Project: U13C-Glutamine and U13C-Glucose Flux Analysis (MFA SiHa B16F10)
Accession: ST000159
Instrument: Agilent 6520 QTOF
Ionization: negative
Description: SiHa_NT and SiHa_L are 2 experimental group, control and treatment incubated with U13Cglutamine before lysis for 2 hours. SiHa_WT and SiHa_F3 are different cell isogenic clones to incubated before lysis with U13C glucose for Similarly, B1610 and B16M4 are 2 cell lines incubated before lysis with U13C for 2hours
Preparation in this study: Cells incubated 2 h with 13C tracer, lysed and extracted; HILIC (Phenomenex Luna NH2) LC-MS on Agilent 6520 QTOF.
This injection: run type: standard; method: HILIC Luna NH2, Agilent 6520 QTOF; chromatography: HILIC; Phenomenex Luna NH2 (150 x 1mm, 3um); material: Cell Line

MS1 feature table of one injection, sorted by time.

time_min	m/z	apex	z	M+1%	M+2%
15.80	312.906	1.4e3	-	-	-
15.80	491.290	1.0e3	-	-	-
15.81	475.302	1.6e3	-	-	-
15.81	211.082	1.5e3	-	-	-
15.81	397.866	1.2e3	-	-	-
15.81	475.847	1.2e3	-	-	-
15.83	377.190	1.5e3	-	-	-
15.83	287.918	1.0e3	-	-	-
15.85	263.107	1.5e3	-	-	-
15.86	340.993	1.1e3	-	-	-
15.88	330.996	2.3e3	-	-	-
15.88	225.053	1.4e3	-	-	-
15.88	461.276	1.4e3	-	-	-
15.88	380.981	1.2e3	-	-	-
15.88	414.876	1.1e3	-	-	-
15.88	420.232	1.0e3	-	-	-
15.90	209.072	1.1e3	-	-	-
15.91	315.029	1.8e3	-	-	-
15.91	311.907	1.5e3	-	-	-
15.91	283.270	1.4e3	-	-	-
15.93	473.294	2.0e3	-	-	-
15.93	417.228	2.0e3	-	-	-
15.93	438.971	1.8e3	-	-	-
15.93	335.908	1.8e3	-	-	-
15.93	270.945	1.7e3	-	-	-
15.93	116.966	1.3e3	-	-	-
15.93	433.267	1.3e3	-	-	-
15.95	351.189	2.2e3	-	-	-
15.95	344.217	1.4e3	-	-	-
15.95	403.207	1.3e3	-	-	-
15.95	447.262	1.1e3	-	-	-
15.95	430.976	1.1e3	-	-	-
15.95	395.205	9.7e2	-	-	-
15.96	430.840	1.6e3	-	-	-
15.96	357.231	1.6e3	-	-	-
15.96	345.020	1.2e3	-	-	-
15.96	359.200	1.0e3	-	-	-
15.96	353.147	1.0e3	-	-	-
15.96	462.268	1.0e3	-	-	-
15.98	306.080	1.8e3	-	-	-
15.98	490.805	1.2e3	-	-	-
15.98	175.168	1.1e3	-	-	-
16.00	388.978	1.3e3	-	-	-
16.00	409.207	1.1e3	-	-	-
16.01	315.187	2.0e3	-	-	-
16.01	377.193	1.6e3	-	-	-
16.01	375.188	1.1e3	-	-	-
16.03	225.049	1.7e3	-	-	-
16.03	329.205	1.6e3	-	-	-
16.03	363.202	1.1e3	-	-	-
16.05	361.195	2.3e3	-	-	-
16.05	256.966	1.3e3	-	-	-
16.05	210.975	1.3e3	-	-	-
16.05	477.286	1.1e3	-	-	-
16.05	417.267	1.0e3	-	-	-
16.05	309.105	9.8e2	-	-	-
16.06	285.211	1.5e3	-	-	-
16.06	491.285	1.2e3	-	-	-
16.06	273.015	1.1e3	-	-	-
16.08	338.974	1.1e3	-	-	-
16.08	699.393	1.1e3	-	-	-
16.08	390.971	1.1e3	-	-	-
16.10	247.053	2.1e3	-	-	-
16.10	446.265	1.3e3	-	-	-
16.10	340.987	1.3e3	-	-	-
16.11	398.867	1.2e3	-	-	-
16.11	418.242	1.2e3	-	-	-
16.11	320.166	1.1e3	-	-	-
16.13	318.154	2.3e3	-	-	-
16.13	249.040	1.2e3	-	-	-
16.15	312.906	1.4e3	-	-	-
16.15	983.007	1.1e3	-	-	-
16.16	255.238	1.7e3	-	-	-
16.16	337.902	1.7e3	-	-	-
16.16	288.974	1.4e3	-	-	-
16.16	273.013	1.1e3	-	-	-
16.16	259.125	1.1e3	-	-	-
16.16	325.173	9.8e2	-	-	-
16.18	395.875	1.2e3	-	-	-
16.18	272.108	9.8e2	-	-	-
16.20	272.889	2.1e3	-	-	-
16.20	430.840	1.9e3	-	-	-
16.20	335.906	1.8e3	-	-	-
16.20	196.910	1.7e3	-	-	-
16.20	233.054	1.7e3	-	-	-
16.20	448.265	1.6e3	-	-	-
16.20	296.085	1.0e3	-	-	-
16.20	489.066	1.0e3	-	-	-
16.20	319.153	1.0e3	-	-	-
16.21	437.976	1.3e3	-	-	-
16.21	430.252	1.2e3	-	-	-
16.21	155.066	1.2e3	-	-	-
16.23	475.303	1.7e3	-	-	-
16.23	209.072	1.2e3	-	-	-
16.23	475.846	1.2e3	-	-	-
16.23	250.084	1.1e3	-	-	-
16.23	195.911	1.1e3	-	-	-
16.23	234.083	1.0e3	-	-	-
16.25	211.082	2.3e3	-	-	-
16.25	214.919	2.0e3	-	-	-
16.25	337.904	1.8e3	-	-	-
16.25	225.053	1.7e3	-	-	-
16.25	137.942	1.4e3	-	-	-
16.25	414.876	1.2e3	-	-	-
16.25	372.872	1.2e3	-	-	-
16.25	398.872	1.1e3	-	-	-
16.25	116.932	1.1e3	-	-	-
16.26	265.009	2.4e3	-	-	-
16.26	334.148	1.8e3	-	-	-
16.26	311.906	1.6e3	-	-	-
16.26	202.061	1.3e3	-	-	-
16.26	112.943	1.2e3	-	-	-
16.26	259.120	1.2e3	-	-	-
16.28	146.033	1.7e3	-	-	-
16.28	461.289	1.4e3	-	-	-
16.28	247.119	1.3e3	-	-	-
16.28	474.292	1.3e3	-	-	-
16.30	247.122	1.5e3	-	-	-
16.30	534.813	1.4e3	2	42	-
16.30	371.873	1.4e3	-	-	-
16.30	345.017	1.4e3	-	-	-
16.30	130.998	1.1e3	-	-	-
16.30	268.091	1.0e3	-	-	-
16.31	187.103	1.6e3	-	-	-
16.31	519.329	1.1e3	-	-	-
16.33	247.049	2.3e3	-	-	-
16.33	289.064	2.1e3	-	-	-
16.33	489.294	1.5e3	-	-	-
16.33	217.104	1.2e3	-	-	-
16.33	456.836	1.2e3	-	-	-
16.33	150.939	9.7e2	-	-	-
16.35	320.165	1.1e3	-	-	-
16.35	430.257	1.0e3	-	-	-
16.36	173.082	2.0e3	-	-	-
16.36	261.133	1.8e3	-	-	-
16.36	238.983	1.7e3	-	-	-
16.36	338.898	1.2e3	-	-	-
16.36	205.070	1.1e3	-	-	-
16.38	161.050	1.7e3	-	-	-
16.38	233.055	1.5e3	-	-	-
16.38	447.279	1.3e3	-	-	-
16.38	191.060	1.0e3	-	-	-
16.40	147.034	2.2e3	-	-	-
16.41	186.978	1.5e3	-	-	-
16.41	404.232	1.3e3	-	-	-
16.45	238.987	1.8e3	-	-	-
16.45	157.127	1.0e3	-	-	-
16.45	276.107	9.7e2	-	-	-
16.45	572.081	9.6e2	-	-	-
16.46	188.986	1.2e3	-	-	-
16.50	289.070	1.6e3	-	-	-
16.50	418.254	1.3e3	-	-	-
16.51	320.169	1.1e3	-	-	-
16.51	188.989	1.0e3	-	-	-
16.53	434.259	1.0e3	-	-	-
16.55	209.073	1.5e3	-	-	-
16.56	291.108	1.7e3	-	-	-
16.58	807.133	1.4e3	1	25	-
16.58	433.276	1.1e3	-	-	-
16.61	134.049	1.6e3	-	-	-
16.61	350.885	1.4e3	-	-	-
16.61	698.127	1.3e3	-	-	-
16.61	338.904	1.0e3	-	-	-
16.61	459.306	1.0e3	-	-	-
16.65	355.885	1.0e3	-	-	-
16.66	358.887	1.2e3	-	-	-
16.66	345.020	1.0e3	-	-	-
16.68	138.984	2.5e3	-	-	-
16.68	314.971	2.4e3	-	-	-
16.68	354.885	1.9e3	-	-	-
16.68	480.968	9.7e2	-	-	-
16.70	462.947	2.4e3	1	26	-
16.70	356.885	2.1e3	-	-	-
16.70	529.066	2.1e3	-	-	-
16.70	432.861	1.1e3	-	-	-
16.71	352.871	2.4e3	-	-	-
16.71	235.996	2.0e3	-	-	-
16.71	434.860	1.3e3	-	-	-
16.71	390.973	1.0e3	-	-	-
16.71	404.238	1.0e3	-	-	-
16.71	256.967	1.0e3	-	-	-
16.73	686.102	2.2e3	1	30	-
16.73	528.054	2.1e3	-	-	-
16.73	290.045	1.8e3	-	-	-
16.73	353.882	1.5e3	-	-	-
16.73	263.109	1.4e3	-	-	-
16.73	354.958	1.1e3	-	-	-
16.75	207.020	2.5e3	-	-	-
16.76	211.079	2.1e3	-	-	-
16.76	444.968	1.8e3	-	-	-
16.76	199.003	1.3e3	-	-	-
16.76	324.055	1.3e3	-	-	-
16.78	291.032	1.3e3	-	-	-
16.78	405.161	9.8e2	-	-	-
16.80	414.981	2.3e3	-	-	-
16.80	300.979	1.7e3	-	-	-
16.81	242.875	1.8e3	-	-	-
16.81	387.835	1.7e3	-	-	-
16.81	330.902	1.5e3	-	-	-
16.81	308.860	1.4e3	-	-	-
